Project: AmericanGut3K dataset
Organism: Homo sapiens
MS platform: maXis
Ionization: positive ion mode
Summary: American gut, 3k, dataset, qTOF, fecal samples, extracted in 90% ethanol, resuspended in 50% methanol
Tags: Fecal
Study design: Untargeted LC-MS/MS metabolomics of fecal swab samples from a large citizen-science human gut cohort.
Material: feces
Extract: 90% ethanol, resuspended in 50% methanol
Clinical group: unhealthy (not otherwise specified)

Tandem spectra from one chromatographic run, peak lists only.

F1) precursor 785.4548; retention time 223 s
785.4552/100
783.4790/9
782.9852/38
782.4691/19
777.4542/16
776.9444/21
776.4452/52
774.9634/13
774.4645/30
773.9679/24
765.9322/8
765.4476/8
569.3154/8
525.2878/14
481.2607/13
349.1800/11
327.2028/8
221.1369/15
177.1104/46
133.0850/50
89.0584/38
87.0426/8

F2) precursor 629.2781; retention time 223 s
629.2786/100
627.3430/5
626.8488/7
626.7392/2
626.3442/10
625.8505/2
623.2894/1
620.3384/1
613.3430/2
606.2266/1
524.9332/1
481.2479/1
463.2448/1
404.2260/1
247.1066/1
239.1582/1
195.0641/1
193.0502/3
177.1101/1
170.1131/1
133.0858/3
89.0593/4

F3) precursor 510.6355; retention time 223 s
503.3040/13
482.2738/7
481.2655/7
412.2763/8
372.2271/5
371.2208/6
327.1931/12
283.1775/10
283.1173/5
277.0968/6
263.1475/7
221.1389/5
199.0977/7
177.1101/25
155.0714/6
133.0849/59
109.0630/7
103.0365/9
99.0423/8
95.0478/6
90.0634/8
89.0587/100

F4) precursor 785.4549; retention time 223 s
785.4508/73
783.4984/13
782.9874/27
782.4731/39
777.4308/21
776.9460/26
776.4379/44
774.9813/19
774.4645/16
773.9565/36
765.9376/13
570.3194/12
525.2880/17
481.2545/16
437.2361/19
371.2302/11
327.1958/16
221.1371/18
177.1104/48
133.0834/79
89.0587/100
87.0404/16

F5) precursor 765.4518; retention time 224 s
763.4400/48
762.9317/50
762.4151/12
757.2448/8
754.9212/11
754.4255/29
748.4052/8
679.3829/9
668.3912/8
569.3452/12
492.2959/8
459.2846/10
327.1950/14
287.1562/10
283.1775/11
221.1324/17
178.1152/13
177.1120/43
170.0916/10
133.0853/100
131.0691/13
89.0584/55

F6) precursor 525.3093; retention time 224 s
503.3023/9
481.2608/8
459.2765/12
437.2379/8
415.2559/10
393.2175/9
371.2242/13
327.1975/7
265.1653/7
239.1510/12
221.1359/10
199.1264/8
195.1217/7
177.1113/38
155.0962/10
155.0667/10
134.0838/13
133.0844/93
131.0697/7
102.0674/7
89.0593/100
87.0424/33

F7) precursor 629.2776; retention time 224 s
629.2795/100
627.3570/21
627.2696/3
626.8541/32
626.3511/51
576.6508/2
517.2903/2
463.2477/3
437.2392/2
426.9394/2
356.0039/2
322.0314/2
311.2092/2
286.1577/2
261.1360/2
233.0728/3
193.0486/5
140.9955/3
133.0832/7
131.0645/2
89.0602/3
75.0421/2

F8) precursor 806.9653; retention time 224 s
806.9634/87
805.4630/13
804.9881/29
804.4980/34
799.9802/12
798.9608/26
798.4609/24
796.4874/38
795.9886/41
613.3346/25
569.3171/18
525.2797/16
507.2630/13
481.2641/25
437.2316/17
393.2094/16
217.1003/15
207.0524/15
177.1129/52
137.0614/16
133.0846/100
89.0588/46

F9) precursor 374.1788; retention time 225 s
374.1783/17
333.1345/3
332.1327/23
331.1278/100
313.1184/3
311.1380/4
288.1054/14
287.1012/65
269.0893/7
251.0800/18
244.1143/4
243.1135/20
226.0857/4
225.1011/21
223.0860/8
200.1251/10
199.1221/65
195.0926/5
183.0978/5
182.0932/24
181.0869/3
143.0710/4

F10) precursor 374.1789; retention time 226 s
374.1790/42
333.1355/3
332.1312/25
331.1278/100
313.1169/5
311.1382/5
288.1055/11
287.1017/55
269.0902/7
252.0840/4
251.0799/19
244.1158/4
243.1115/19
226.0901/4
225.1010/15
223.0867/4
200.1249/8
199.1223/49
195.0903/3
183.0960/4
182.0955/13
167.0718/3

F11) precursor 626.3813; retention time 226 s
624.3244/21
624.0347/25
623.8641/7
623.3116/8
623.0336/100
622.0199/6
615.8672/7
541.0096/9
269.9407/5
265.1644/7
254.1446/6
247.9343/7
245.9341/7
243.1423/5
221.1363/13
194.0529/5
193.0486/14
177.1116/20
155.0991/7
133.0841/38
131.0689/5
89.0587/26

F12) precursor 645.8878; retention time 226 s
645.8858/100
644.0181/11
643.9159/29
643.7552/8
643.4037/26
643.2558/18
638.3829/18
637.8746/23
637.3698/30
635.9052/17
635.4017/9
634.8911/30
537.9702/8
455.2098/9
232.1345/16
221.1375/41
177.1108/37
175.0954/12
161.0017/8
133.0837/58
89.0607/37
87.0435/10

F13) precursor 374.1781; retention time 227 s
374.1783/38
332.1314/19
331.1278/100
313.1167/5
311.1382/6
288.1039/8
287.1014/44
269.0905/6
252.0843/3
251.0800/18
244.1167/3
243.1121/17
226.0835/3
225.1010/10
223.0845/3
200.1253/5
199.1221/40
198.1147/2
195.0896/3
182.0954/10
181.0880/2
167.0709/3

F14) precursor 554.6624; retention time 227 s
547.3322/7
503.3051/6
459.2841/8
375.1997/15
371.2268/7
331.1726/7
327.1960/8
276.1580/8
265.1640/10
243.1253/6
239.1404/7
221.1366/9
177.1100/41
157.0837/8
137.0589/11
135.0711/7
134.0876/29
133.0842/99
131.0693/10
95.0488/6
89.0583/100
87.0429/23

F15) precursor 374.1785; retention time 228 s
374.1782/40
333.1311/3
332.1322/22
331.1280/100
313.1178/8
311.1396/5
288.1058/9
287.1024/48
269.0908/7
252.0833/4
251.0803/19
243.1111/18
226.0865/4
225.1010/16
223.0859/6
200.1248/8
199.1225/46
195.0896/3
182.0954/12
181.0880/3
167.0719/3
143.0725/2

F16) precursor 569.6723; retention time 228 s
525.2839/7
481.2662/8
463.2471/7
437.2372/8
387.1568/5
371.2212/6
349.1766/6
331.1638/7
327.2000/11
305.1588/14
243.1219/9
232.1332/5
221.1379/21
178.1188/9
177.1102/41
157.0872/6
137.0580/9
133.0852/67
131.0735/6
90.0609/6
89.0587/100
87.0425/20

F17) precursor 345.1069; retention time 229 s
345.1085/100
343.2043/5
303.0490/5
301.1223/14
299.0723/5
287.1020/29
283.1746/5
275.1108/5
256.9995/6
252.0800/5
251.0813/15
251.0508/5
243.1143/20
226.0850/7
223.0911/13
199.1210/20
182.0879/5
168.0828/7
166.0644/5
123.1189/7
97.0645/6
81.0665/5

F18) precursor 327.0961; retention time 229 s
279.0906/7
269.0944/5
252.0857/13
251.0811/100
249.1133/9
224.0943/8
224.0509/5
223.0842/25
222.0520/5
196.0746/19
195.0901/15
190.1677/5
185.0084/6
179.1528/11
179.0700/8
168.0789/10
141.0676/8
137.0033/5
130.0753/5
115.8822/7
111.1147/8
84.0828/5

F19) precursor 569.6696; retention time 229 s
481.2645/6
437.2379/14
415.2582/19
387.1490/6
329.1600/6
287.1515/8
283.1668/7
260.1292/6
239.1490/6
221.1359/14
196.0880/6
178.1124/8
177.1111/55
175.0946/10
157.0871/6
152.1109/7
137.0578/6
133.0840/82
131.0690/6
95.0474/7
90.0623/7
89.0584/100

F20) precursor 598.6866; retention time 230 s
591.6677/8
576.9830/8
569.3124/11
482.2581/7
481.2581/10
432.2614/7
427.8946/7
394.8884/7
371.2285/11
349.1851/9
284.1763/7
283.1712/8
276.1504/10
263.1453/12
245.1441/8
221.1286/9
217.1109/7
199.0965/8
177.1106/36
133.0837/92
89.0583/100
87.0444/15

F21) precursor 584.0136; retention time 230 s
569.3113/11
547.3325/12
533.7722/13
525.2945/24
463.2542/12
459.2788/16
400.9388/13
371.2202/19
349.1735/12
309.2129/11
309.1897/12
276.1597/20
243.1171/17
221.1388/30
195.1223/11
177.1102/36
155.0691/11
133.0845/100
111.0422/12
90.0617/23
89.0580/73
87.0440/33

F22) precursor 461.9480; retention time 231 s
460.2433/7
452.8937/7
346.8951/8
346.6911/6
270.9523/7
219.1237/7
210.1141/11
189.9680/9
186.1171/6
177.1083/32
167.0744/6
166.0924/8
156.1022/8
155.1001/17
146.0892/14
133.0853/72
124.0787/20
111.0710/7
103.0372/18
102.0669/21
101.0615/6
89.0584/100

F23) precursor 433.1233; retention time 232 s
433.1225/100
417.1238/4
416.2542/3
415.2579/8
379.1076/3
376.0810/17
375.0837/49
374.0830/3
343.2126/4
329.1185/6
318.0805/3
317.0773/22
302.1303/5
271.0829/10
253.0777/4
226.0883/8
211.0913/4
194.0540/3
183.1041/7
182.0964/4
180.0804/4
133.0844/5

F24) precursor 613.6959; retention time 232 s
611.9984/14
611.6841/13
582.6991/10
569.3257/11
525.2903/11
497.2539/10
481.2666/14
437.2418/17
415.2544/22
391.1867/10
350.1894/9
308.1777/13
284.1731/11
221.1408/22
219.1199/11
177.1103/45
175.0932/11
166.0809/10
155.0991/15
133.0850/100
131.0699/14
89.0593/50

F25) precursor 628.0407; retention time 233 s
624.0362/9
620.6833/8
613.3461/7
611.6453/8
591.3631/9
525.2891/11
505.8690/8
459.2871/11
437.2372/10
393.2094/11
371.2305/9
349.1818/13
291.8127/8
277.0922/10
243.1187/7
221.1367/7
181.0927/7
177.1099/17
133.0845/100
109.0640/8
89.0577/38
87.0416/16

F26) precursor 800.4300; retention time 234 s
800.4312/100
797.3351/8
793.4127/10
792.4194/11
786.7019/10
783.3919/8
682.4225/8
651.9205/9
633.6626/9
539.2631/9
525.2916/28
500.2584/10
462.2381/8
283.1725/8
238.0854/11
237.0796/12
193.0476/56
187.0075/8
177.1120/17
149.0255/11
133.0847/9
89.0615/39

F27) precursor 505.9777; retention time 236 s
503.2565/7
409.7044/11
393.2007/9
293.1479/7
221.1415/13
221.0222/11
210.1204/25
207.1017/7
177.1106/55
175.0936/18
168.1048/11
166.0841/8
155.1011/26
146.0936/9
134.0863/8
133.0836/100
124.0771/23
113.0617/8
103.0418/10
89.0592/57
87.0426/17
80.0541/33

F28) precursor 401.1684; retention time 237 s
401.1685/100
378.9979/6
366.9923/11
360.1239/14
359.1231/87
316.1075/9
315.0927/73
313.1144/7
271.1092/11
269.0941/18
228.1232/6
227.1157/21
227.0904/8
225.1032/31
208.0732/8
199.1232/30
198.1083/8
193.0489/6
192.0676/7
183.0847/6
181.0918/6
133.9692/7

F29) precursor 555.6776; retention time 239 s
549.9706/13
481.2569/11
270.8311/17
265.1704/11
257.1351/11
256.1667/12
254.1419/16
235.7970/17
210.1152/11
199.1268/24
190.1172/13
188.1039/12
177.1113/39
166.0918/20
146.0935/11
144.0755/20
133.0840/100
131.0678/16
124.0803/17
117.0858/16
103.0359/20
89.0572/68

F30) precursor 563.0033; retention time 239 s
560.8165/10
560.6612/13
550.6699/10
547.3253/10
488.2320/10
438.2350/10
310.2007/13
300.1857/10
279.8206/10
277.0922/10
265.1746/11
232.1341/20
195.1053/10
188.1031/22
177.1110/23
168.1056/10
166.0883/10
155.0988/16
144.0728/9
133.0849/100
124.0786/19
89.0585/51

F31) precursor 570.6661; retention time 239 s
568.6595/26
564.9980/41
551.3128/32
490.2561/27
453.2990/27
452.2680/33
375.1896/23
353.1999/51
309.3167/23
279.1522/26
257.8156/42
232.1342/31
221.1361/29
221.1113/27
216.0606/24
177.1130/66
166.0845/42
144.0766/60
133.0835/70
124.0781/55
102.0663/36
89.0599/100

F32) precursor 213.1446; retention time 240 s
213.1456/100
210.1143/10
202.8648/7
195.1248/26
192.1053/8
185.1023/5
182.0774/13
172.9531/10
163.0516/9
155.1049/7
149.9387/9
131.9283/5
125.9858/6
83.0222/9

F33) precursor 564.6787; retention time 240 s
562.3056/17
561.9810/9
549.2441/8
512.3012/12
442.2609/9
375.2202/8
354.0816/8
309.1910/17
299.0964/9
287.8331/10
265.1697/15
221.1374/18
199.1260/34
177.1122/83
166.0882/14
155.0994/34
133.0851/69
124.0795/23
124.0343/10
102.0675/24
89.0582/100
87.0444/18

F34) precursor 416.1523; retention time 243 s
416.1521/49
395.1767/4
375.1129/5
374.1080/29
374.0575/3
373.1033/100
347.6629/4
329.1189/4
327.1006/4
316.0967/7
315.0948/45
297.0832/8
272.1101/6
271.1078/24
269.0873/8
227.1157/8
226.1034/6
225.1022/12
213.1020/3
199.1216/20
194.9795/3
182.0938/8

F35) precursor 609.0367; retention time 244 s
606.1582/16
517.1567/12
366.2219/13
362.2380/14
329.0894/12
328.2086/12
315.1640/12
265.1629/17
263.8073/14
245.1393/12
232.1323/12
221.1346/62
221.1000/13
177.1103/53
175.0931/26
166.0885/31
155.0989/28
134.0874/18
133.0845/79
117.0882/14
111.0705/32
89.0587/100

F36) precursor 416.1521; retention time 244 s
416.1485/22
414.3031/6
374.1078/18
373.1022/100
325.2429/4
319.1681/4
315.1003/36
272.1105/4
271.1073/20
269.0885/14
241.8539/5
227.1149/10
226.0890/4
225.1014/22
223.0852/5
209.0826/4
200.1304/5
199.1206/14
198.1128/5
182.0910/4
167.0731/6
133.0860/4

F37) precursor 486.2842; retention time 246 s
486.2791/100
484.3002/10
381.1911/10
368.7219/13
349.1905/16
344.1371/17
303.0974/14
301.0826/24
272.1978/10
244.1853/10
226.0954/11
221.1369/14
218.0992/13
207.0669/12
198.1109/10
189.9619/11
188.1011/10
177.1131/19
166.0887/18
144.0814/15
90.9683/10
89.0567/11

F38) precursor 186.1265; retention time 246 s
182.1324/14
181.1252/25
163.1151/100
162.9784/8
159.0058/9
147.0705/6
146.1052/6
145.1020/34
144.9942/7
127.0939/23
111.0215/7
107.0516/8
99.0592/11
84.9578/12
79.0186/15
75.0246/6

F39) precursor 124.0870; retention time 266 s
124.0852/100
107.0736/10
90.9456/5
84.0449/11

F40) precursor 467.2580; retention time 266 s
448.3084/28
430.2918/61
413.2896/39
412.2856/100
337.2535/43
287.1673/23
251.1409/17
237.1650/15
233.1328/22
227.1771/16
213.1656/24
209.1294/41
204.1126/15
203.1050/34
201.1655/19
199.1486/27
196.1238/16
183.1176/15
166.0731/16
159.1190/20
157.0984/22
145.1009/24

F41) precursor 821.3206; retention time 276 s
821.3284/100
818.4581/18
800.3689/16
794.4383/9
779.8155/10
730.7792/9
720.4742/9
684.1791/9
633.3116/10
544.2695/10
529.2414/10
513.0396/13
505.6783/10
411.1903/9
397.2550/8
338.8254/12
284.1215/11
257.1249/10
231.1003/10
224.9364/11
177.1091/9
160.9947/10

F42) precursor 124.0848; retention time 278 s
124.0854/100
113.9590/4
109.9424/4
106.0359/5

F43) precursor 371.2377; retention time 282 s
371.2372/100
369.1839/12
361.0685/7
355.1198/10
353.2409/8
348.6709/9
339.9522/8
339.1396/8
329.1988/10
309.1640/7
298.9970/9
272.9332/7
271.0751/8
261.1047/12
249.0782/7
225.1301/8
149.1343/7
133.0831/15
123.1192/13
120.9810/11
111.0332/8
93.0616/9

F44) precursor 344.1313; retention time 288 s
302.0820/27
301.0800/100
285.0583/6
284.0813/10
283.0609/13
282.0360/7
262.0320/7
256.0909/8
255.0858/31
254.0784/42
250.0812/7
240.2321/44
228.0662/6
227.0931/23
226.0842/17
223.0816/7
210.0886/11
198.0016/6
182.0935/8
181.0876/9
180.0776/7
168.0797/7

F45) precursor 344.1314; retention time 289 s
344.1316/24
342.1098/10
335.9537/9
312.0264/7
304.1383/7
301.0774/100
284.0808/13
255.0851/53
254.0757/8
253.0715/8
240.2343/25
212.0714/9
210.0852/7
209.0815/16
208.0717/8
171.1128/8
135.0094/9
133.0814/9
127.9312/10
116.9869/13
100.9673/7
96.0895/10

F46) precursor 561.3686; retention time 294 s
561.3651/100
559.3260/12
523.2942/9
500.2432/14
457.3112/16
456.9763/12
447.0197/11
429.1664/9
416.2434/9
413.6819/10
384.6949/9
365.0443/10
291.1164/10
270.9220/11
256.2142/11
245.0579/12
220.0364/10
193.1021/10
159.1174/11
149.0196/10
130.0233/11
118.0507/10

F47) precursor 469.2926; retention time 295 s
469.2956/85
467.2157/26
460.7935/45
460.2741/46
454.2883/34
452.2625/19
450.3187/44
444.2836/21
432.3414/28
429.1683/19
426.2657/22
415.3118/25
414.3059/100
397.2679/21
376.1195/18
322.2607/24
321.2540/22
252.1641/22
229.1746/20
143.0898/20
109.1025/25
107.0797/19

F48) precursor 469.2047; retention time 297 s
467.2268/100
458.6524/59
450.3242/87
432.3066/56
432.1824/35
431.2974/37
416.3147/48
415.3054/82
414.3158/41
409.1858/46
407.1956/82
397.2654/51
397.2058/39
378.2859/42
342.0699/57
340.9767/41
339.2663/61
331.1694/34
289.1197/39
250.9712/43
184.0228/44
140.9870/39

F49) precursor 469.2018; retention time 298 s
469.2076/100
467.2276/47
467.1734/20
462.2942/24
451.3331/33
448.7040/25
427.1591/22
424.0716/25
415.3140/26
414.3162/20
414.0645/27
408.2060/20
347.1807/31
269.1150/34
241.1679/20
213.1622/24
163.0582/24
148.1166/27
133.0924/34
123.0875/37
121.0990/21
89.0518/23

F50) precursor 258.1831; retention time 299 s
258.1852/100
240.2613/4
240.1437/3
213.0390/3
198.0578/7
172.0528/6
160.0784/4
159.0656/12
141.0532/5
123.0830/5

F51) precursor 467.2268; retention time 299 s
467.2214/100
419.1103/7
401.1411/10
395.1486/9
391.1407/8
359.1201/8
356.1353/9
306.1297/8
296.0269/8
260.9418/9
241.1245/11
203.1413/10
180.9912/8
171.0833/9
161.1245/11
147.1181/12
140.9960/9
136.9286/9
133.0969/9
121.0950/8
105.0397/9
92.0552/8

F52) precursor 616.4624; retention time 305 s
616.4695/58
614.3936/100
613.3370/46
599.4417/47
580.3658/23
475.9937/36
455.9839/29
413.9785/32
393.9674/37
373.9586/32
331.9488/26
311.9445/37
269.9323/27
247.9296/21
245.9306/48
229.9203/29
225.9290/20
204.9692/32
175.1299/39
168.1451/21
134.0880/21
133.0721/21

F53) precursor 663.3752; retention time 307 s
663.3759/100
660.3876/5
643.3988/6
622.0264/8
621.4014/5
575.3306/5
526.3251/5
492.1218/5
486.2780/7
393.2076/6
374.1313/6
361.1499/6
354.0062/5
343.1309/14
321.1668/6
298.1926/6
276.1584/8
274.1805/5
265.1700/7
209.1564/7
156.9882/7
113.0607/6

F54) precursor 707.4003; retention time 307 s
707.4003/100
704.4490/10
595.0869/4
559.5172/4
515.2787/4
479.7108/4
414.2646/7
413.2682/20
408.3055/15
395.1841/6
392.2681/4
373.2726/8
355.2619/15
320.2448/4
310.2019/4
258.9935/5
232.1249/4
213.1606/7
201.0952/6
200.0726/4
183.1164/6
159.1158/4

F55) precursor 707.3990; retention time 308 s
707.4065/100
705.4535/8
704.5818/7
704.5060/8
703.3418/5
525.2859/6
499.1266/5
495.3471/5
452.1556/5
451.1061/5
413.2630/18
409.3159/6
392.2830/7
391.2829/8
374.2815/6
369.1158/5
356.2726/6
355.2562/6
315.2222/6
307.1747/5
302.7617/6
271.0521/5

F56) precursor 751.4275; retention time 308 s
751.4286/100
748.4584/8
734.9758/9
719.4274/7
687.2957/16
675.2514/7
669.1299/9
569.3274/10
548.1970/10
466.2652/10
459.1729/10
457.1706/7
430.1811/7
352.7175/7
329.2263/10
325.1869/8
305.1757/8
303.1962/7
277.1886/7
211.0580/7
179.0322/8
134.0875/7

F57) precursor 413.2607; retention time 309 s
413.2648/100
411.2619/6
411.2345/5
411.1961/10
395.3034/4
388.1361/5
365.0944/4
343.1303/7
337.1695/4
320.1947/4
317.0666/6
303.0992/4
295.1368/5
291.1604/5
267.1097/3
247.1582/5
221.1496/5
169.1352/5
159.0099/6
149.0060/6
147.0620/4
125.0553/4

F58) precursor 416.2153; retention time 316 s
416.2148/4
414.1662/6
409.1469/5
405.2372/2
391.1570/3
373.1313/2
281.1435/2
277.0048/5
241.9915/2
222.9753/3
147.0640/4
136.0798/4
135.0799/15
120.0875/17
119.0841/100
117.0683/4
111.0410/2
91.0534/3

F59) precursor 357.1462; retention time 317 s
357.1455/100
355.2743/8
355.2383/5
355.1471/6
346.1775/9
339.2381/5
332.1418/5
321.2272/7
313.1845/8
269.1563/7
255.9291/7
198.1340/7
177.1539/9
132.0316/8

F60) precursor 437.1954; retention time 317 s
437.1929/100
430.1845/8
430.1342/7
425.1859/11
423.1579/6
412.1297/5
409.1480/6
405.1648/8
397.1635/7
388.1546/11
373.3879/7
369.0869/5
358.1548/9
320.2728/8
312.0889/5
303.1235/8
303.0780/8
234.2744/6
199.1367/12
191.0126/7
180.1452/8
119.0853/6

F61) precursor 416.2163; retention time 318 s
409.1664/8
397.2646/4
391.1542/12
389.1900/5
377.1440/3
375.1371/3
373.1348/3
357.1410/8
355.0936/3
354.1906/3
341.8006/3
337.1332/3
278.0071/3
199.1162/4
162.0273/3
136.0785/3
135.0796/19
129.0574/3
120.0879/13
119.0841/100
115.0772/3
107.0811/3

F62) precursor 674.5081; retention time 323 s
674.5089/100
671.0538/27
657.4771/26
547.2898/17
541.1798/22
468.3307/23
385.1284/17
364.1611/19
361.2242/20
359.1400/24
357.2879/25
357.1473/22
349.2619/23
343.1262/28
313.0857/23
233.1704/24
184.1704/23
183.1678/17
175.1311/30
159.1134/16
133.0900/25
131.0703/44

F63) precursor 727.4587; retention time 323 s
706.3593/5
703.3234/13
685.3094/6
619.2053/5
585.4333/8
434.2997/7
433.2967/15
417.7341/6
417.2931/8
416.2860/21
415.2791/100
384.2555/5
358.2872/8
357.2800/9
340.2243/5
337.1275/6
322.2592/9
321.1255/6
302.0731/6
299.1569/5
141.0876/5
131.0570/7
